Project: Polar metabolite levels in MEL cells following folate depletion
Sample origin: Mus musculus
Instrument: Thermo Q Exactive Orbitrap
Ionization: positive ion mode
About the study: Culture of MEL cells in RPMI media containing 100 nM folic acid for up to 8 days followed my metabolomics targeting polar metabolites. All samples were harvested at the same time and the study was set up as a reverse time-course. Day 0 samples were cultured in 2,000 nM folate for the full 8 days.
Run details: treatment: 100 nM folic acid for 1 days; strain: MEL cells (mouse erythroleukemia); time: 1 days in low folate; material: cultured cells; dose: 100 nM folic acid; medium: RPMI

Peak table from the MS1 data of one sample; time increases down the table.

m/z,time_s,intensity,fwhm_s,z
970.745,1144,4.3e5,18,-
689.772,1144,4.0e5,14,-
865.285,1144,3.7e5,14,-
837.727,1144,3.6e5,14,-
812.304,1144,3.6e5,11,-
918.267,1144,3.5e5,6,-
877.746,1144,3.4e5,14,-
814.275,1144,3.3e5,10,-
624.330,1144,3.3e5,21,-
91.743,1144,2.6e5,17,-
730.294,1144,2.6e5,6,-
571.347,1144,2.3e5,7,-
316.920,1144,2.3e5,22,-
856.267,1144,2.3e5,6,-
930.727,1144,2.1e5,7,-
938.276,1144,2.0e5,7,-
72.758,1144,2.0e5,7,-
761.293,1144,2.0e5,7,-
423.880,1144,1.9e5,20,-
498.830,1144,1.7e5,7,-
75.200,1144,1.6e5,24,-
70.754,1144,1.5e5,13,-
77.643,1144,1.5e5,23,-
70.316,1144,1.5e5,21,-
546.794,1144,1.5e5,9,-
79.647,1144,1.5e5,16,-
414.850,1144,1.4e5,11,-
436.356,1144,1.4e5,9,-
531.814,1144,1.4e5,3,-
498.857,1144,1.3e5,6,-
462.877,1144,1.3e5,6,-
524.836,1144,1.2e5,7,-
329.005,1144,1.1e5,7,-
400.903,1144,1.0e5,4,-
529.843,1144,9.8e4,6,-
456.366,1144,7.6e4,6,-
320.904,1144,5.1e5,28,-
475.873,1144,2.5e5,27,-
506.873,1144,2.3e5,24,-
948.765,1145,6.7e5,17,-
442.900,1145,6.6e5,30,-
824.765,1145,5.6e5,14,-
762.765,1145,5.3e5,16,-
888.738,1145,3.7e5,24,-
907.274,1145,3.6e5,16,2
719.303,1145,3.4e5,10,2
638.795,1145,3.2e5,17,-
747.828,1145,3.1e5,16,-
582.339,1145,2.9e5,17,-
212.032,1145,2.9e5,38,-
792.293,1145,2.8e5,17,-
896.284,1145,2.7e5,21,-
447.347,1145,2.2e5,11,-
84.964,1145,1.9e5,17,-
927.284,1145,1.7e5,6,-
352.900,1145,1.4e5,4,-
70.315,1145,1.4e5,28,-
292.876,1145,1.3e5,17,-
140.068,1145,1.2e5,9,-
504.849,1146,7.3e4,11,-
594.802,1147,7.4e5,26,-
855.765,1147,7.3e5,23,-
354.895,1147,7.2e5,23,-
950.738,1147,6.4e5,26,-
488.839,1147,6.4e5,18,-
621.855,1147,6.2e5,24,-
487.842,1147,6.0e5,26,-
705.837,1147,5.7e5,20,-
455.864,1147,5.5e5,23,-
655.330,1147,5.3e5,16,-
835.756,1147,4.8e5,16,-
274.894,1147,4.7e5,27,-
413.859,1147,4.4e5,15,-
675.339,1147,4.3e5,13,-
711.755,1147,4.2e5,18,-
728.321,1147,4.2e5,26,-
686.329,1147,4.0e5,18,2
876.275,1147,3.9e5,14,-
106.971,1147,3.6e5,34,-
168.953,1147,3.4e5,10,-
677.311,1147,3.4e5,9,-
274.925,1147,3.4e5,24,-
721.777,1147,3.3e5,26,1
579.864,1147,3.1e5,18,-
846.746,1147,3.1e5,6,-
444.873,1147,3.1e5,19,-
413.266,1147,3.0e5,21,-
340.903,1147,3.0e5,23,-
773.755,1147,2.9e5,14,-
795.738,1147,2.7e5,6,-
656.832,1147,2.5e5,16,-
532.833,1147,2.4e5,14,-
529.357,1147,2.3e5,9,-
845.275,1147,2.2e5,7,-
498.356,1147,2.1e5,3,-
520.338,1147,1.9e5,7,-
862.810,1147,1.9e5,18,-
422.884,1147,1.8e5,13,-
340.898,1147,1.6e5,9,-
169.005,1147,1.3e5,6,-
79.646,1147,1.2e5,13,-
340.711,1147,9.1e4,4,-
292.920,1147,8.7e4,7,-
381.903,1147,3.1e5,29,-
663.847,1148,6.6e5,20,-
697.321,1148,6.2e5,14,2
170.950,1148,5.4e5,35,-
932.702,1148,4.9e5,20,-
793.765,1148,4.8e5,21,-
637.795,1148,4.6e5,21,-
870.701,1148,4.4e5,21,-
854.294,1148,4.0e5,18,-
666.321,1148,3.7e5,16,2
678.772,1148,3.3e5,9,-
700.766,1148,2.7e5,10,-
885.795,1148,2.5e5,11,-
102.974,1148,2.4e5,20,-
961.727,1148,2.1e5,11,-
537.874,1148,1.6e5,18,-
401.898,1148,1.6e5,4,-
87.092,1148,1.5e5,10,-
75.200,1148,1.4e5,16,-
526.830,1148,1.2e5,14,-
542.822,1148,1.1e5,14,-
168.887,1148,1.1e5,34,-
329.890,1148,1.1e5,4,-
418.871,1148,1.1e5,22,-
398.840,1148,1.0e5,7,-
433.882,1148,9.9e4,7,-
463.873,1148,8.6e4,10,-
422.870,1148,6.4e4,7,-
499.827,1150,7.3e5,24,-
834.285,1150,4.7e5,16,-
360.878,1150,3.6e5,11,-
633.348,1150,3.5e5,14,-
750.302,1150,3.0e5,18,-
695.850,1150,2.0e5,9,-
531.815,1150,1.9e5,6,-
731.762,1150,1.9e5,7,-
467.342,1150,1.8e5,10,-
887.266,1150,1.7e5,13,-
70.753,1150,1.4e5,13,-
77.642,1150,1.3e5,23,-
73.195,1150,1.2e5,23,-
467.858,1150,1.1e5,6,-
518.366,1150,1.0e5,7,-
274.788,1150,9.3e4,20,-
498.858,1150,9.2e4,4,-
360.890,1150,6.5e4,6,-
517.864,1150,5.2e5,25,-
298.922,1150,3.0e5,21,-
414.375,1150,6.1e4,6,-
380.854,1150,6.1e4,6,-
778.829,1151,6.1e5,24,-
382.879,1151,6.0e5,17,-
234.930,1151,5.9e5,6,-
959.757,1151,5.5e5,21,-
398.884,1151,5.0e5,27,-
274.898,1151,4.7e5,11,-
625.786,1151,4.2e5,11,-
317.916,1151,4.0e5,21,1
770.312,1151,3.9e5,18,2
801.812,1151,3.8e5,16,-
759.321,1151,3.2e5,20,-
700.795,1151,2.5e5,11,-
274.890,1151,1.6e5,6,-
765.740,1151,1.6e5,10,-
540.848,1151,1.4e5,6,-
73.196,1151,1.4e5,23,-
710.284,1151,1.2e5,6,-
478.348,1151,1.1e5,6,-
360.922,1151,9.6e4,7,-
480.821,1151,8.9e4,6,-
462.877,1151,8.7e4,10,-
251.944,1151,8.4e4,6,-
274.922,1151,1.8e5,28,-
128.993,1152,5.2e5,9,-
531.832,1152,4.4e5,9,-
340.860,1152,3.1e5,26,-
783.776,1152,2.8e5,18,-
919.736,1152,2.7e5,18,-
728.822,1152,2.5e5,9,-
949.264,1152,2.2e5,7,-
509.348,1152,2.0e5,20,-
929.258,1152,1.9e5,6,2
843.302,1152,1.8e5,9,-
357.908,1152,1.8e5,23,-
550.869,1152,1.7e5,24,-
854.794,1152,1.7e5,9,-
374.857,1152,1.6e5,44,-
253.931,1152,1.6e5,12,-
162.929,1152,1.4e5,6,-
72.757,1152,1.2e5,6,-
82.089,1152,1.2e5,6,-
500.329,1152,1.1e5,10,-
275.034,1152,9.9e4,11,-
677.813,1154,5.0e5,26,-
528.887,1154,3.1e5,27,-
464.856,1154,2.1e5,24,-
519.822,1154,1.7e5,9,-
